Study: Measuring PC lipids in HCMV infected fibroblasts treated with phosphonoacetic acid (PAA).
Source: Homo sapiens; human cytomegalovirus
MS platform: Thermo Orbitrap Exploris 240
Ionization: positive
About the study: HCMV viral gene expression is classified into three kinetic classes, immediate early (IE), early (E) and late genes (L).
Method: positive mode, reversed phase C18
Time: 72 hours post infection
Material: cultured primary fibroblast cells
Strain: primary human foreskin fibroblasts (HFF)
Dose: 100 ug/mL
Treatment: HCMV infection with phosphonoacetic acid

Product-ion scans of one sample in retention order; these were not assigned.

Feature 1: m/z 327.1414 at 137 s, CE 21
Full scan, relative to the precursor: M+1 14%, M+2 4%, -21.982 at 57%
over 25%:
203.0861
5 to 25%:
54.7665 59.6737 96.9221 248.5624 285.1825

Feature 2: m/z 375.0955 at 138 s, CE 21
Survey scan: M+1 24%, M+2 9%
over 25%:
276.9865 291.0020 375.0959
5 to 25%:
290.9812 309.0127
up to 5%:
195.1038 272.9928

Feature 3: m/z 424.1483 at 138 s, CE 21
over 25%:
50.0465 50.9882 98.0950 114.1546 290.9925 308.7597

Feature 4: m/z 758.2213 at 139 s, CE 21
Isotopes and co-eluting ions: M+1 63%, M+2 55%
over 25%:
299.0617 758.2209
5 to 25%:
149.0448 221.0842 239.0947 281.0511 341.0176 355.0698 359.0284 415.0363 429.0877 503.1059
up to 5%:
91.0574 130.1358 167.0555 183.8170 202.0897 225.0426 286.2411 354.8366 484.4672

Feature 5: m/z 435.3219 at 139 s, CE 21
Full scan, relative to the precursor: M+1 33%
over 25%:
63.0327 64.0388 80.1118 165.9830 169.2047 196.8044 220.8627 286.8886 297.7896 318.9419

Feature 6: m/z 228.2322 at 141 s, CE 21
over 25%:
203.0851 228.2321
5 to 25%:
59.9693 175.1486 216.0412
up to 5%:
99.8870

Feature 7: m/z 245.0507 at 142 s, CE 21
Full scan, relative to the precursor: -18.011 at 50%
over 25%:
231.0351 245.0507
5 to 25%:
201.0247 213.0247

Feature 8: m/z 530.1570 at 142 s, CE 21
over 25%:
62.0748 85.9234 109.8550 378.9929 395.6720 425.3775

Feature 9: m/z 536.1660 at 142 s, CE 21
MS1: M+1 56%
over 25%:
203.0859 536.1651
5 to 25%:
149.0442 155.8026 186.9824 187.0765 299.0614 415.0359 436.0368 529.8312

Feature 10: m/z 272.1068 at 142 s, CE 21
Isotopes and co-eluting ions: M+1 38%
over 25%:
272.1070
up to 5%:
93.9095 106.9948

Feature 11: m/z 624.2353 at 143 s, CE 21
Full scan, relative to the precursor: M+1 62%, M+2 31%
over 25%:
177.9003 194.8979 221.0847 225.0438 245.2602 295.1032 429.1924 488.9777 501.5258 624.2336

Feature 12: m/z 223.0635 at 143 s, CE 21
over 25%:
223.0637
5 to 25%:
149.0233 164.9204 203.0852 207.0327
up to 5%:
67.9029 104.1430

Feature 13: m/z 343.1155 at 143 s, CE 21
over 25%:
240.2322 343.1146
5 to 25%:
53.0056 74.9077 76.0406 154.0829

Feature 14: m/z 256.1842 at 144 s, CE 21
over 25%:
256.1842
5 to 25%:
80.9479 194.0092
up to 5%:
88.0757

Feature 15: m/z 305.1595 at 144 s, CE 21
over 25%:
291.0020
5 to 25%:
58.0075 61.0356 146.8656 185.0809 238.9328 259.7406 260.9903 271.8359 276.9873

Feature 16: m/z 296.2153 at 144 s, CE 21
over 25%:
203.0853 207.1859 296.2155
5 to 25%:
61.0437 72.0422 125.1074 160.0982 160.8260
up to 5%:
72.0167 165.0619

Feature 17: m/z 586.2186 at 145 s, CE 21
over 25%:
68.0491 76.1049 87.0443 102.1277 113.9958 125.1149 194.9907 333.8772 454.1978 532.1873

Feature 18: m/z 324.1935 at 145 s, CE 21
over 25%:
72.0592 96.9219 196.2127 233.9973 321.1982

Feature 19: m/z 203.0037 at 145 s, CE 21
over 25%:
203.0040
5 to 25%:
48.9606 66.8880 76.0713 121.9425 129.0180 161.0957 172.9931 184.1697 184.9928 185.0803 188.2109 188.9879

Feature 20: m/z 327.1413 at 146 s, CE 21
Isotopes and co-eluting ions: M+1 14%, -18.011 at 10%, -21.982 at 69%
over 25%:
327.1413
up to 5%:
64.8842 98.9841 226.8586

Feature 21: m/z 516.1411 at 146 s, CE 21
over 25%:
104.0819 104.1076 168.9307 189.1040 269.7460 297.9350 334.9377 396.2170 431.4938 474.1768

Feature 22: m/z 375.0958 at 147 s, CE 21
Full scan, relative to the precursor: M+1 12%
over 25%:
276.9860 291.0018 375.0960
5 to 25%:
203.0859 272.9917
up to 5%:
51.0786 95.0312 113.0575 202.0371 309.0130

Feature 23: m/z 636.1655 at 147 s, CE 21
over 25%:
203.0858
5 to 25%:
183.1382 284.9380 418.7032 555.6461

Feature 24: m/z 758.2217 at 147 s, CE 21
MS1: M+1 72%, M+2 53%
over 25%:
299.0619 758.2211
5 to 25%:
149.0447 221.0842 225.0432 239.0948 281.0507 341.0188 355.0706 359.0286 415.0362 429.0878 503.1078
up to 5%:
167.0555 285.0095 344.9772 461.1465

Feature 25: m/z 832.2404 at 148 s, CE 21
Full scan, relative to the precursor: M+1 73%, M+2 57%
over 25%:
355.0696 832.2407
5 to 25%:
149.0452 221.0845 239.0953 281.0509 299.0619 322.9766 359.0270 415.0370 429.0911 526.1157 589.9468
up to 5%:
322.9500

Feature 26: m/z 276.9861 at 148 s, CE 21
over 25%:
221.1177 276.9855
5 to 25%:
55.9110 72.0453 107.0191 165.9476 206.8557 235.1692 262.9707

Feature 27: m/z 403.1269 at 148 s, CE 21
over 25%:
202.0664 276.9865 403.1259
5 to 25%:
143.8757 183.9998 188.1895 207.9890 313.3813

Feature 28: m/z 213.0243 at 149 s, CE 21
over 25%:
201.0248
5 to 25%:
94.9285 136.0941 171.0137 183.0144 195.1741 213.0250

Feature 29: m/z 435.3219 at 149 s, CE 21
over 25%:
67.2547 75.4919 83.2535 91.9224 98.6893 106.2773 113.2515 157.9614 360.4257

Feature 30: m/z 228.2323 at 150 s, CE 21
over 25%:
228.2321
5 to 25%:
140.8260 170.1518
up to 5%:
129.9621

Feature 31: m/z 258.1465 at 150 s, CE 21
over 25%:
202.0777
5 to 25%:
76.9965 80.9480 98.9238 184.1368 202.0882 203.0848

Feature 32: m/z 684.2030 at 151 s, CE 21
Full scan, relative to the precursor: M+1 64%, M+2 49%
over 25%:
202.0780 355.0698 429.0885 684.2028
5 to 25%:
73.0469 221.0847 225.0433 239.0952 281.0500 285.0093 341.0177 359.0289
up to 5%:
135.9797 203.0839 241.2224 300.3590 378.4618 400.6819 445.8813

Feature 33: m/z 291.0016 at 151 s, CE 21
over 25%:
276.9859 291.0013
5 to 25%:
80.9478 157.0641 260.9914

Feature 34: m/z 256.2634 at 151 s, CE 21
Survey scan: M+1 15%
over 25%:
256.2634
up to 5%:
80.9479 82.9449 102.0911 194.0098

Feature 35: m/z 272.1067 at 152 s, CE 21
over 25%:
272.1069
5 to 25%:
56.9767 122.9823 171.2109 191.8992 250.9194

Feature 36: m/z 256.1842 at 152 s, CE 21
over 25%:
256.1841
5 to 25%:
194.0093
up to 5%:
80.9480 102.0910

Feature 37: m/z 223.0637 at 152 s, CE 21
over 25%:
223.0636
5 to 25%:
207.0325
up to 5%:
53.9771 111.9444 122.9799 145.0649 149.0228 209.0111

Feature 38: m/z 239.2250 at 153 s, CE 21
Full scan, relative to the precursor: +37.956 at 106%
over 25%:
102.1277
5 to 25%:
76.0323 130.1285 141.1679 177.1117 221.0986 221.1167 236.8979

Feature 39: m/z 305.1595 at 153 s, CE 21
over 25%:
203.0853 291.0019
5 to 25%:
70.9030 72.9989 153.0115 243.0107 253.2892 270.2424

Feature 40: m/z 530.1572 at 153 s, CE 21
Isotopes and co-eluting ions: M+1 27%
over 25%:
80.9480 119.1460 268.7199 334.2335 452.7741

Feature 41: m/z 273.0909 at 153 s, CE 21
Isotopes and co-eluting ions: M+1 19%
over 25%:
273.0910
up to 5%:
273.1853

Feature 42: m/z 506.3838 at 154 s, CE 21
over 25%:
203.0857
5 to 25%:
162.2098 231.0675 245.2039 246.1021 487.5752

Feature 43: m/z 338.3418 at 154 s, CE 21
over 25%:
338.3419
5 to 25%:
62.9388 96.0510 127.9253 192.1488

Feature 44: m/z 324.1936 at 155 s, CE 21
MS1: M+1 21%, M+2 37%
over 25%:
71.9708 82.9291 86.0917 96.9218 116.9036 139.8164 140.8540 311.2598

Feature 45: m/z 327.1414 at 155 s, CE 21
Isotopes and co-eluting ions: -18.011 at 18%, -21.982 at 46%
over 25%:
327.1414
5 to 25%:
62.0829 98.9841 105.9140 235.0346 271.2932 303.8737

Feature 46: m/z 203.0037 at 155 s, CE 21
over 25%:
203.0042
5 to 25%:
81.9613 159.0973 161.0957 184.1690 184.9934 188.9870

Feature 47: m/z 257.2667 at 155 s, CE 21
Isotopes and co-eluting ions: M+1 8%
over 25%:
257.2669
5 to 25%:
80.9480
up to 5%:
61.9631 106.9938 148.0160

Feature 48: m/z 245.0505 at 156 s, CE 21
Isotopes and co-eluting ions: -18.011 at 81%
over 25%:
203.0850 231.0352 245.0511
5 to 25%:
121.1280 122.0615 190.7921 201.0247 202.2358 213.0248 215.0413

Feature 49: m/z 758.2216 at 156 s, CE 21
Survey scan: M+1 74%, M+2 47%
over 25%:
299.0612 758.2212
5 to 25%:
149.0447 221.0842 225.0429 239.0950 281.0510 355.0702 359.0290 415.0361 429.0873 503.1071
up to 5%:
113.1051 143.0086 189.1864 341.0180 474.4778 522.8618 539.0648 618.3038

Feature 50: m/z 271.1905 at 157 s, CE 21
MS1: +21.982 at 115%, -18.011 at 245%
over 25%:
84.9119 108.9250 113.0729 136.9941 143.9545 167.1071 214.9857 271.1873

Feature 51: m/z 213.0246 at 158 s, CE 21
over 25%:
201.0244 202.0777
5 to 25%:
69.9470 129.8691 139.0033 183.0143 203.0847 213.0244
